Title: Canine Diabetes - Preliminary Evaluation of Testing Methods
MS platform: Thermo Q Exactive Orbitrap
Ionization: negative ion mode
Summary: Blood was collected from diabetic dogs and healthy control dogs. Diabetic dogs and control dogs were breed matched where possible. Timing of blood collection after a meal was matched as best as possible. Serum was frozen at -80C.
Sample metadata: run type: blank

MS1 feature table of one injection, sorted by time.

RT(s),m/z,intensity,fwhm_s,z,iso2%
1010,82.9714,6.1e4,17,-,-
1010,116.7983,5.9e4,2,-,-
1010,269.1312,3.1e4,2,-,-
1010,94.9804,2.9e4,2,-,-
1010,128.0355,2.4e4,1,-,-
1010,91.0939,2.4e4,2,-,-
1010,136.9743,2.5e4,4,-,-
1010,121.9997,1.2e5,32,-,-
1010,196.0250,8.8e4,27,-,-
1010,354.8286,3.1e4,3,-,-
1010,180.8996,2.3e4,3,-,-
1011,900.5062,7.2e4,25,-,-
1011,118.9922,6.5e4,95,-,-
1011,841.5827,3.5e4,3,-,-
1011,325.1840,2.7e4,2,-,-
1011,252.8834,2.3e4,3,-,-
1011,845.5648,3.0e4,4,-,-
1012,150.9164,6.7e4,279,-,-
1012,195.8110,3.8e4,14,-,-
1012,328.9036,7.4e4,37,-,-
1012,145.0870,2.5e4,2,-,-
1012,84.9902,2.4e4,2,-,-
1012,822.5635,3.5e4,6,-,-
1012,238.8355,2.8e4,1,-,-
1012,819.5501,2.8e4,4,-,-
1013,155.8741,3.4e4,18,-,-
1013,877.5033,3.3e4,3,-,-
1013,950.4929,2.4e4,4,-,-
1013,897.5670,2.4e4,3,-,-
1013,795.5394,2.4e4,2,-,-
1013,213.0151,1.3e5,30,-,-
1013,901.5089,4.8e4,22,-,-
1013,201.9061,4.1e4,25,-,-
1013,167.8366,8.7e4,22,-,-
1013,872.4783,5.0e4,16,-,-
1013,899.5829,4.4e4,17,-,-
1013,116.7956,8.5e4,3,-,-
1013,137.9668,5.0e4,20,-,-
1013,793.5343,4.8e4,10,-,-
1013,157.8717,2.7e4,5,-,-
